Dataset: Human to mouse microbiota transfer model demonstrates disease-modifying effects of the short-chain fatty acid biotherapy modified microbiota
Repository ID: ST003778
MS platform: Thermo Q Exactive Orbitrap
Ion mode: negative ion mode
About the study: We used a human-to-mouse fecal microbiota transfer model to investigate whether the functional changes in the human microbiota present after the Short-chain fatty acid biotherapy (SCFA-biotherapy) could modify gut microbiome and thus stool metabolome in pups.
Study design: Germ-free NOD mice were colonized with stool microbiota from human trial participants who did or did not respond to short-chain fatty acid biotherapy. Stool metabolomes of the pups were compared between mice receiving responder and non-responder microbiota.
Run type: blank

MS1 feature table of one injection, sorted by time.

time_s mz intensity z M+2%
769 992.6705 5.3e4 - -
769 146.9857 4.3e4 - -
769 630.7851 3.8e4 - -
770 767.4111 9.1e4 - -
770 972.6699 8.6e4 - -
770 666.2785 7.3e4 - -
770 1142.6115 6.0e4 - -
770 777.7410 6.0e4 - -
770 580.3131 5.8e4 - -
770 140.9720 5.4e4 - -
770 633.2922 4.4e4 - -
770 333.8811 4.0e4 - -
771 368.8842 8.1e4 - -
771 693.7619 7.3e4 - -
771 184.9948 7.0e4 - -
771 162.9825 5.1e4 - -
771 184.9452 4.3e4 - -
771 347.8631 4.2e4 - -
772 663.8038 1.0e5 - -
772 749.7546 8.6e4 - -
772 1098.6444 8.3e4 - -
772 686.2749 6.4e4 - -
772 689.4373 6.3e4 - -
772 256.9265 5.9e4 - -
773 306.8969 1.4e5 - -
773 758.7645 8.9e4 - -
773 314.9172 6.9e4 - -
773 599.8312 6.0e4 - -
773 96.9848 5.1e4 - -
773 714.8100 4.8e4 - -
774 129.0191 1.0e5 - -
774 400.8951 5.3e4 - -
774 463.3494 5.3e4 - -
774 224.9477 5.2e4 - -
774 111.0197 3.3e4 - -
775 286.8901 1.2e5 - -
775 144.9870 9.0e4 - -
775 716.7552 8.6e4 - -
775 122.9765 8.2e4 - -
775 295.4051 6.9e4 - -
775 221.0817 6.0e4 - -
775 214.8325 5.3e4 - -
775 354.8589 4.3e4 - -
775 250.1446 4.2e4 - -
776 674.7801 1.1e5 - -
776 866.7105 1.0e5 - -
776 134.9730 9.6e4 - -
776 120.9485 4.6e4 - -
777 154.0872 6.5e4 - -
777 655.2839 5.4e4 - -
778 223.7978 5.8e4 - -
778 750.7494 5.0e4 - -
778 549.8167 4.7e4 - -
778 119.0499 4.2e4 - -
778 119.0348 4.2e4 - -
779 735.7493 1.3e5 - -
779 537.8281 1.0e5 - -
779 874.6952 8.2e4 - -
779 580.3128 6.3e4 - -
779 873.3774 5.8e4 - -
779 184.9372 5.8e4 - -
779 560.3146 5.7e4 - -
779 206.9599 5.7e4 - -
779 251.9192 5.7e4 - -
779 156.0664 4.9e4 - -
779 540.8105 4.6e4 - -
779 330.9115 4.2e4 - -
779 100.0014 1.2e5 - -
779 402.8716 1.1e5 - -
779 355.8721 9.4e4 - -
779 392.8539 7.6e4 - -
779 101.0605 6.1e4 - -
779 614.7993 5.0e4 - -
779 189.0901 4.8e4 - -
779 424.0030 4.4e4 - -
779 92.0655 3.6e4 - -
780 568.8265 1.1e5 - -
780 252.0681 1.1e5 - -
780 358.0322 6.6e4 - -
780 144.9595 5.6e4 - -
780 228.9081 4.6e4 - -
780 87.0085 4.6e4 - -
780 95.9853 4.2e4 - -
780 160.9355 4.2e4 - -
780 772.7430 4.2e4 - -
780 147.0296 4.1e4 - -
781 780.7472 1.1e5 - -
781 727.7613 9.0e4 - -
781 789.4003 7.0e4 - -
781 188.9065 5.8e4 - -
781 905.6909 5.8e4 - -
781 719.7628 5.4e4 - -
781 412.4348 5.0e4 - -
781 620.7828 4.9e4 - -
781 202.9524 4.7e4 - -
781 432.4319 4.4e4 - -
781 228.9688 4.4e4 - -
781 205.1598 3.8e4 - -
781 418.3569 3.6e4 - -
782 318.0397 8.5e4 - -
782 754.0789 8.0e4 - -
782 817.3918 6.5e4 - -
782 121.0405 5.1e4 - -
782 747.7877 4.8e4 - -
783 694.7596 1.1e5 - -
783 188.9216 7.4e4 - -
783 184.9508 6.0e4 - -
783 337.8881 5.8e4 - -
784 441.8629 8.0e4 - -
784 927.6774 7.3e4 - -
784 410.8660 7.2e4 - -
784 864.7222 6.6e4 - -
784 808.7486 5.1e4 - -
784 135.0305 4.3e4 - -
785 100.9994 1.2e5 - -
785 122.9513 9.4e4 - -
785 580.8122 4.1e4 - -
785 334.9243 3.8e4 - -
785 303.2329 3.3e4 - -
786 852.7096 9.4e4 - -
786 758.7630 8.1e4 - -
786 224.9477 5.3e4 - -
786 666.2792 4.3e4 - -
786 96.9597 4.3e4 - -
787 782.0698 6.5e4 - -
787 795.4030 6.0e4 - -
787 118.9416 3.4e4 - -
788 769.7651 6.8e4 - -
788 390.8703 6.3e4 - -
788 463.3492 5.8e4 - -
788 88.0402 5.6e4 - -
788 197.1180 5.3e4 - -
788 752.0752 4.6e4 - -
788 103.0147 4.6e4 - -
789 666.7774 4.8e4 - -
789 187.0974 4.1e4 - -
790 157.0505 5.3e4 - -
790 143.0711 4.1e4 - -
791 826.7253 6.3e4 - -
791 288.1946 5.9e4 - -
791 599.8314 5.8e4 - -
791 702.7856 5.6e4 - -
791 353.8760 5.4e4 - -
791 120.9486 5.0e4 - -
791 533.2519 4.4e4 - -
791 633.2938 4.3e4 - -
791 159.0659 3.8e4 - -
791 527.3332 3.3e4 - -
792 182.9553 1.1e5 - -
792 652.7876 9.6e4 - -
792 357.8839 7.9e4 - -
792 200.9328 5.3e4 - -
792 135.0306 4.6e4 - -
792 597.3846 4.4e4 - -
792 151.0397 4.0e4 - -
792 602.7987 3.6e4 - -
793 100.9797 1.2e5 - -
793 972.6748 6.3e4 - -
793 787.3941 5.2e4 - -
794 886.7128 8.4e4 - -
794 256.9265 5.1e4 - -
794 251.4210 4.0e4 - -
794 485.8501 4.0e4 - -
794 643.7913 1.3e5 - -
794 830.7216 7.9e4 - -
794 822.7211 7.1e4 - -
794 663.7986 6.5e4 - -
794 939.6886 6.4e4 - -
794 614.7982 5.6e4 - -
794 122.9765 4.5e4 - -
794 796.7165 4.5e4 - -
794 618.8009 4.2e4 - -
794 90.9740 3.6e4 - -
795 144.9633 7.2e4 - -
795 188.9670 5.9e4 - -
795 122.9578 5.6e4 - -
795 400.8951 5.0e4 - -
795 197.9383 3.5e4 - -
795 144.9597 3.4e4 - -
796 100.9723 1.2e5 - -
796 141.9661 1.1e5 - -
796 144.9943 6.6e4 - -
796 1003.6621 6.3e4 - -
796 368.8853 6.1e4 - -
796 719.7629 5.8e4 - -
796 325.9039 5.6e4 - -
796 184.9950 5.2e4 - -
796 160.9355 4.7e4 - -
796 769.7626 3.3e4 - -
797 919.6903 1.0e5 - -
797 641.8218 7.0e4 - -
797 254.0344 4.6e4 - -
797 980.6581 4.5e4 - -
797 871.6925 3.7e4 - -
798 727.7617 1.0e5 - -
798 96.9848 4.3e4 - -
798 668.7768 4.2e4 - -
798 119.0499 3.8e4 - -
799 110.0245 4.5e4 - -
799 190.0511 3.4e4 - -
